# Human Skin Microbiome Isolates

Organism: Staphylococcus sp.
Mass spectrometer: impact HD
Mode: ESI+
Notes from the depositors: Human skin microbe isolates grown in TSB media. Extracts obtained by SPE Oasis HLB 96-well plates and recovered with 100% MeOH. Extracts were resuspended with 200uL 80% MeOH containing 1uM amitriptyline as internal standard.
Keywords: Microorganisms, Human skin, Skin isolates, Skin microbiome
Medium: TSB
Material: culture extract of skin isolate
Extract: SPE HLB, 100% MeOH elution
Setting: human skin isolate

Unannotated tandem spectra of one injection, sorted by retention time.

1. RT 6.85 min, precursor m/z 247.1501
124.057 999
148.061 202
120.052 104
165.088 84
125.059 82
154.049 75
98.027 53
107.028 43
83.025 19
172.085 17

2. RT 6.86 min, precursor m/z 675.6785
338.331 999
321.304 338
339.336 296
303.293 209
135.089 155
97.067 116
109.070 104
299.244 98
322.307 90
114.061 85
111.085 70
226.197 62
81.033 61
125.067 59
128.079 56
240.216 52
304.295 51
95.053 50
149.107 48
254.233 46
191.158 43
282.264 42

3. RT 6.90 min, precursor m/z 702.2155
355.060 999
194.982 604
299.049 585
223.046 455
359.019 437
356.061 374
284.995 358
225.025 215
429.083 201
371.094 200
357.059 198
360.019 160
509.452 145
281.036 135
341.010 128
300.050 121
266.983 103
372.094 95
285.996 93
361.015 93
167.032 92
297.069 90

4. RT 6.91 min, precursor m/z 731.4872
194.982 999
537.486 212
731.484 157
559.465 66
538.491 52
195.986 44
176.970 30
415.213 29
560.471 29
539.490 24
299.245 23
561.483 21
95.051 20
433.224 17
125.103 14
419.211 14
111.088 12
313.267 12
475.238 12

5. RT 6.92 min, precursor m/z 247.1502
124.057 999
148.060 280
165.088 141
154.048 100
120.051 95
107.027 58
125.060 54
98.026 34
83.023 27
174.105 20
245.112 19

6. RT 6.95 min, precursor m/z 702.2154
355.060 999
194.982 805
299.049 546
359.020 520
223.045 473
284.996 390
356.061 354
225.025 246
360.018 241
371.092 215
357.060 200
429.084 184
341.008 164
281.036 159
300.048 145
509.452 139
430.082 123
73.010 118
167.030 108
301.048 101
266.984 99
361.014 89

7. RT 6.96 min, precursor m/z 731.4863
194.982 999
537.487 181
731.482 140
538.487 77
559.465 52
195.986 37
176.968 24
539.498 24
560.472 24
109.068 18
561.482 17
95.051 17
196.985 16
419.218 15
475.242 13
401.199 13
97.068 12
210.955 12
687.443 10

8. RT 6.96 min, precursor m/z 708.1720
537.486 999
708.173 388
523.468 341
538.487 337
299.247 254
194.982 146
313.261 122
524.465 97
109.069 74
327.279 60
357.059 57
300.247 56
97.067 55
539.494 53
361.016 53
358.057 49
225.035 49
301.052 46
224.045 45
137.103 41
535.472 40
356.057 37

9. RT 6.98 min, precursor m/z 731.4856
194.982 999
731.485 148
537.487 110
538.492 59
195.986 54
559.471 48
539.493 29
433.224 23
176.969 20
299.248 19
475.239 16
109.068 14
560.468 14
687.444 13
196.983 13
415.215 12
210.955 12
151.125 11
535.477 10
561.488 10

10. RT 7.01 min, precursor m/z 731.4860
194.982 999
537.485 185
731.485 173
538.491 57
559.471 50
560.468 26
539.491 21
195.988 19
109.069 15
687.428 13
95.050 12
176.971 12
83.050 11
196.985 11
401.203 11
419.222 11
123.088 10

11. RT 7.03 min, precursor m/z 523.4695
523.468 999
109.069 364
95.051 295
123.087 260
81.033 177
85.065 141
111.085 125
97.067 124
299.248 115
83.049 109
137.106 100
71.047 97
225.203 70
207.189 53
110.071 50
125.105 50
151.125 45
165.138 43
69.030 42
124.093 36
226.204 35
96.057 35

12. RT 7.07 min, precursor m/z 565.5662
282.265 999
310.298 974
283.269 277
311.301 255
299.291 210
309.313 184
281.283 172
327.325 161
328.330 54
300.299 49
284.276 40
565.565 39
547.547 18

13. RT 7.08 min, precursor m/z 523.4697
523.468 999
95.051 440
85.065 256
81.034 248
109.069 210
123.087 178
137.105 178
225.203 125
151.124 110
207.191 98
83.050 97
71.047 96
67.015 70
69.031 70
111.087 60
82.037 58
125.102 47
299.248 43
226.204 42
271.213 38
97.067 35

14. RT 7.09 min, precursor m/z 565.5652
310.298 999
282.265 726
311.302 223
309.317 183
283.268 166
327.328 162
299.293 160
281.281 117
328.329 60
565.568 40
300.292 39
312.309 24
284.273 18
307.102 15
301.298 12

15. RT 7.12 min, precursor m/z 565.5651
282.266 999
310.298 973
311.303 251
283.270 218
327.325 139
281.281 134
299.293 131
309.313 124
565.563 57
328.327 37
300.293 25
312.311 23
284.274 19

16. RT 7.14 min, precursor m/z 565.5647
310.298 999
282.265 905
311.301 213
283.267 203
309.314 172
299.293 163
327.325 144
281.280 126
328.330 63
565.557 45
312.307 44
300.294 30
284.281 15
301.298 12

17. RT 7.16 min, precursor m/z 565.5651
282.266 999
310.299 938
311.302 237
283.268 208
281.281 205
309.314 182
299.293 156
327.326 144
328.331 53
300.295 47
565.564 42
312.304 33
284.276 22
329.330 11

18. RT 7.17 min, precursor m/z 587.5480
587.547 999
558.010 100
586.048 26
585.470 25
585.433 21
559.021 19
475.181 13
416.951 13
123.011 12
455.982 12

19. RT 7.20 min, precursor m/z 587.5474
587.548 999
558.010 97
586.046 39
531.240 23
419.117 22
475.992 15
476.179 11
585.434 11
413.969 11
475.178 11

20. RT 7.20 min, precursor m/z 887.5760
887.576 999
194.981 299
717.469 139
631.328 82
523.471 70
718.475 58
739.448 31
645.346 29
524.472 22
740.450 20
659.353 19
299.245 18
632.339 17
546.456 16
633.342 14
127.007 11
545.454 11
719.472 11
563.476 10
791.358 10
195.983 9

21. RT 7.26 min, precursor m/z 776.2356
355.060 999
299.050 560
359.019 409
356.061 357
371.092 317
223.045 300
284.996 295
357.060 233
429.083 206
225.025 161
360.020 142
372.093 138
341.008 135
281.037 124
300.051 123
297.069 110
373.083 107
167.030 102
430.085 89
149.019 87
361.015 72
266.983 71

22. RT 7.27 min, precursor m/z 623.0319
540.004 999
623.032 856
477.985 413
558.014 326
393.962 236
475.989 225
455.982 224
413.969 164
331.943 143
415.967 140
351.951 92
541.007 79
289.929 78
457.976 76
269.923 61
353.946 59
373.955 52
287.934 48
329.948 45
395.959 44
333.940 39
290.915 39

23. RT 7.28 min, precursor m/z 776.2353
355.060 999
299.049 471
356.061 385
359.019 378
223.045 326
371.092 290
284.995 275
357.059 248
429.082 213
360.020 144
281.038 143
300.050 136
430.083 125
372.092 121
225.026 120
149.019 111
341.007 106
361.017 106
301.046 96
445.117 91
167.031 87
373.082 85

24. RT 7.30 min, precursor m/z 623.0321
540.003 999
623.032 884
477.985 419
558.014 362
393.964 261
475.989 249
455.982 227
415.965 175
413.970 169
331.943 137
541.006 106
351.951 100
457.979 76
289.931 73
353.946 59
290.913 57
269.922 54
329.948 52
125.962 50
274.918 50
291.926 47
373.954 47

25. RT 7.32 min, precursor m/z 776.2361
355.060 999
359.019 409
299.050 386
223.045 340
356.061 262
284.996 257
371.093 251
357.060 202
429.081 202
225.024 150
281.034 145
167.031 127
341.010 122
300.050 109
523.469 103
430.086 98
360.019 89
285.996 81
361.016 78
372.094 78
297.068 76
301.047 75

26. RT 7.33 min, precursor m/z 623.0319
540.004 999
623.031 896
477.985 427
558.015 338
393.963 267
475.990 232
455.983 209
413.970 167
331.943 137
415.965 132
351.950 99
541.007 95
289.931 69
457.980 58
290.913 54
353.947 50
291.926 47
329.947 46
125.962 46
373.956 46
287.933 44
269.921 44

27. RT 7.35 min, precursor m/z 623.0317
540.004 999
623.032 774
477.985 401
558.015 333
475.990 228
393.963 228
455.983 210
413.971 159
415.965 145
331.943 133
541.007 95
351.950 95
289.930 84
457.979 61
353.947 59
333.939 57
373.955 55
269.923 54
287.933 50
290.913 48
311.936 47
478.982 45

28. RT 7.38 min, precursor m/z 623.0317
540.004 999
623.031 906
477.985 386
558.015 321
393.963 256
475.988 236
455.982 193
413.970 155
415.965 140
331.944 138
541.005 105
351.950 103
289.931 83
457.979 78
353.946 51
290.913 50
269.922 48
287.936 43
478.984 42
395.959 42
333.939 41
125.962 39

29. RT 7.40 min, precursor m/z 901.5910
901.591 999
645.347 80
194.982 72
739.450 49
731.487 31
523.469 26
659.361 26
538.485 23
646.359 19
537.488 17
740.451 15
617.312 13
539.501 11
754.471 11
313.261 11
524.478 10
687.412 10
198.953 9
405.138 9
299.247 9

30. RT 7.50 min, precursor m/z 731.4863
194.982 999
537.483 186
731.488 119
538.491 113
539.495 45
559.482 39
687.449 39
299.247 22
577.472 22
97.067 20
176.969 18
195.988 18
196.976 17
536.471 16
540.501 16
729.464 15

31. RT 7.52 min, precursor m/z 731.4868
194.981 999
537.484 202
731.487 157
538.490 64
559.474 52
176.966 35
415.219 28
195.983 26
196.985 24
434.235 20
539.489 19
535.461 16
687.443 16

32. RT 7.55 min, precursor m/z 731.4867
194.982 999
731.485 157
537.486 150
538.489 78
195.984 38
559.470 30
95.051 26
475.236 25
419.205 23
560.460 21
196.987 21
176.968 21
109.070 20
299.244 17
539.489 16
401.197 15

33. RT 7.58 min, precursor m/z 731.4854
194.982 999
537.486 201
731.488 123
538.489 97
559.469 50
560.471 39
176.969 39
313.259 35
196.984 34
85.066 34
433.231 26
539.491 25
83.051 24
190.878 23
111.086 20
419.213 18
475.233 17
535.469 17
686.441 17
729.582 17

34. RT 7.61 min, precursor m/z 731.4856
194.982 999
537.485 134
731.481 103
538.492 64
195.983 40
559.470 26
687.440 25
560.472 20
196.982 19
539.492 16

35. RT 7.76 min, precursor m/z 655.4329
655.434 999
460.289 965
445.266 518
461.293 421
446.270 185
311.282 87
478.299 56
283.252 56
653.533 42
255.121 40
417.231 39
297.265 37
462.300 36
479.304 35
495.259 31

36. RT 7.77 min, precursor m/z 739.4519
739.452 999
198.953 570
216.967 101
423.184 99
190.881 80
287.183 55
497.230 48
424.186 46
194.981 41
199.958 34
176.971 29
170.940 28
552.527 26
475.246 26

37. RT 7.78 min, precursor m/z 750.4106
709.383 999
711.381 565
710.385 554
712.389 237
198.953 60
713.385 56
693.344 42
124.057 37
513.260 31
194.983 30
122.065 26
523.477 21
105.041 20
514.258 18
195.114 17

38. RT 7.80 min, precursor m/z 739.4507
739.452 999
198.953 823
475.241 134
497.225 99
287.182 81
216.964 76
423.184 72
523.465 53
194.979 40
233.110 36
190.881 35
397.184 32
509.453 31
513.248 31

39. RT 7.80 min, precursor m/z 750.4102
709.383 999
710.383 575
711.381 520
712.383 244
198.953 68
124.059 48
713.387 46
513.248 41
693.349 36
694.355 33
105.035 32
750.416 28
523.473 26
569.321 25
497.221 19
619.350 16
122.071 15

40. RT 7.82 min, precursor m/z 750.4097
709.382 999
710.385 554
711.382 554
712.386 231
198.953 114
124.057 41
695.351 40
713.388 36
105.037 27
693.345 24
750.418 23
523.472 18
569.316 16
727.395 15
514.254 14
570.329 14

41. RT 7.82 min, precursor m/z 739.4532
739.452 999
198.953 610
423.183 182
216.962 132
497.218 106
176.971 75
475.236 70
287.180 67
190.879 62
194.985 59
299.249 58
199.956 45

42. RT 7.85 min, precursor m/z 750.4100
709.383 999
711.381 567
710.387 533
712.389 181
198.953 76
713.386 37
523.473 29
693.343 24
124.057 22
653.315 16
437.189 15
497.218 15
694.360 15
709.483 13
750.404 12
695.355 12
447.298 11
714.395 11

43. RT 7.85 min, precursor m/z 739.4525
739.453 999
198.953 544
216.967 163
423.183 96
287.184 67
497.219 61
475.234 56
196.973 53
194.983 43
622.030 42
299.054 32
498.223 32

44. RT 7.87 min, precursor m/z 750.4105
709.384 999
711.381 577
710.386 511
712.385 247
198.954 47
713.380 38
693.347 24
750.418 19
190.881 18
523.473 15
695.350 13
696.339 12
654.327 11

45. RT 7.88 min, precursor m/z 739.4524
739.451 999
198.955 708
497.223 188
216.963 131
423.180 92
475.243 90
176.972 67
287.180 56
523.472 49
190.882 44
194.980 44
497.271 44
737.446 40
424.188 40
498.219 36

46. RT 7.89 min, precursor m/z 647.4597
647.458 999
608.421 260
347.167 231
441.287 155
147.090 111
609.423 102
442.289 95
291.102 91
403.233 65
645.330 48
189.141 45
591.398 41
385.224 40
645.509 35
645.461 34
235.031 32
585.528 30
586.542 27

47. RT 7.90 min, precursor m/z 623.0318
540.004 999
623.032 969
477.985 440
558.014 350
393.963 259
475.990 243
455.983 210
413.970 187
415.964 149
331.943 136
541.005 100
351.950 93
289.930 80
457.981 74
290.914 70
125.962 68
353.947 64
373.957 57
329.949 51
333.941 48
311.936 48
287.932 48

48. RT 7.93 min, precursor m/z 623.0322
540.004 999
623.032 929
477.986 385
558.016 296
393.963 230
455.983 185
475.989 183
415.965 118
413.971 104
541.006 102
331.944 98
351.950 90
289.930 57
269.922 56
457.978 55
353.944 48
329.950 45
290.914 41
395.960 40
373.958 40
333.939 40

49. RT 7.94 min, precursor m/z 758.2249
299.049 999
359.018 680
355.062 385
239.077 361
225.023 345
281.036 341
149.019 331
415.031 325
429.082 317
167.031 289
300.049 243
301.048 188
221.066 183
282.036 177
357.060 164
713.390 163
341.011 159
147.039 147
416.028 139
430.085 136
284.996 134
503.102 132

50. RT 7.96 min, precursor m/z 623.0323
540.004 999
623.032 888
477.985 445
558.015 296
475.990 254
393.963 247
455.983 233
413.970 166
331.942 159
415.967 154
289.931 87
351.951 84
541.008 77
457.979 66
290.914 54
373.955 52
291.925 47
559.021 47
329.947 45
269.921 43
287.933 43
353.945 42

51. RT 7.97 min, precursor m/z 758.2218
299.049 999
359.021 562
300.048 415
239.077 402
167.031 386
281.038 317
415.028 292
355.056 247
301.048 228
360.018 220
225.023 212
221.064 205
503.097 200
149.019 180
429.083 167
194.979 165
713.387 163
341.009 154
361.017 150
344.966 143
417.027 141
284.992 136

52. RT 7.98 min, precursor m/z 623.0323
540.004 999
623.032 821
477.985 397
558.015 346
393.964 241
475.990 227
455.983 203
331.943 149
413.970 144
415.965 134
351.949 104
541.006 104
289.930 68
457.980 66
290.916 51
353.945 50
329.945 46
269.922 44
333.938 44
395.960 44
274.918 42
125.963 42

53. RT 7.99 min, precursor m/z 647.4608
647.460 999
441.286 183
347.167 179
147.090 115
442.288 102
608.420 60
385.215 60
348.171 59
591.394 56
645.546 43
291.099 42
148.092 35

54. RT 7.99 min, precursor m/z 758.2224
299.049 999
359.019 633
415.030 354
355.060 309
167.033 304
239.077 298
281.038 272
225.027 220
429.082 209
360.020 194
300.046 180
149.021 170
194.983 160
503.102 153
356.059 135
341.007 124
147.038 124
357.056 117
344.969 108
301.046 105
361.016 105
416.033 102

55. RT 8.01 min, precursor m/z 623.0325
540.003 999
623.032 811
477.986 421
558.015 339
393.962 254
455.983 233
475.990 205
413.970 177
415.966 165
331.944 137
541.004 103
351.951 99
289.931 78
457.978 70
353.945 65
291.926 57
287.934 55
269.921 55
125.962 49
333.939 47
373.957 47
290.914 46

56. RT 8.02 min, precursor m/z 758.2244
299.049 999
359.019 598
355.060 434
415.031 419
239.078 372
281.037 322
300.050 306
503.106 263
429.081 253
167.032 241
149.020 232
225.025 188
356.060 183
221.067 160
360.018 158
341.009 156
361.014 139
194.981 130
301.050 126
416.029 125
431.078 119
282.040 110

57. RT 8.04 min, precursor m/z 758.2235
299.049 999
359.020 458
239.077 388
281.036 311
167.030 279
415.027 257
355.060 248
503.106 190
301.047 186
360.021 181
300.046 175
225.023 158
341.007 154
149.019 153
356.064 144
429.085 135
221.066 132
416.031 129
284.998 125
504.103 124
505.109 118
282.041 114

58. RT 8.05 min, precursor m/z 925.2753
355.060 999
371.092 427
299.049 407
356.061 386
429.084 382
359.020 311
223.045 205
357.057 202
284.996 190
360.019 161
445.116 155
372.095 148
430.082 136
341.009 104
300.051 102
373.081 98
225.027 93
297.070 92
361.014 88
431.081 86
415.030 71
281.038 69

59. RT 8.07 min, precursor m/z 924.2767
355.061 999
371.093 417
359.020 391
299.050 365
356.062 340
429.082 254
284.997 179
372.092 174
430.087 168
445.113 149
223.045 140
357.058 129
360.018 116
297.068 109
341.008 94
225.026 88
373.079 82
361.016 76
281.036 74
285.998 72
431.080 66
149.019 61

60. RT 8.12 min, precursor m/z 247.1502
124.058 999
148.061 257
165.090 132
107.028 116
125.061 71
83.025 42
120.050 42
154.048 41
149.060 30
189.093 20
70.026 13

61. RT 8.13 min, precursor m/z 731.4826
194.982 999
537.484 199
731.487 152
538.490 97
195.988 87
497.276 65
559.466 52
687.447 51
123.088 40
239.216 28

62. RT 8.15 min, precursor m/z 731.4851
194.982 999
731.492 139
537.486 134
497.268 58
538.492 53
559.472 41
687.434 34
196.973 29
535.465 28
64.938 25

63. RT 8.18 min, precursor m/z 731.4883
194.981 999
731.480 178
537.481 157
538.488 93
497.279 42
195.983 30
729.578 29
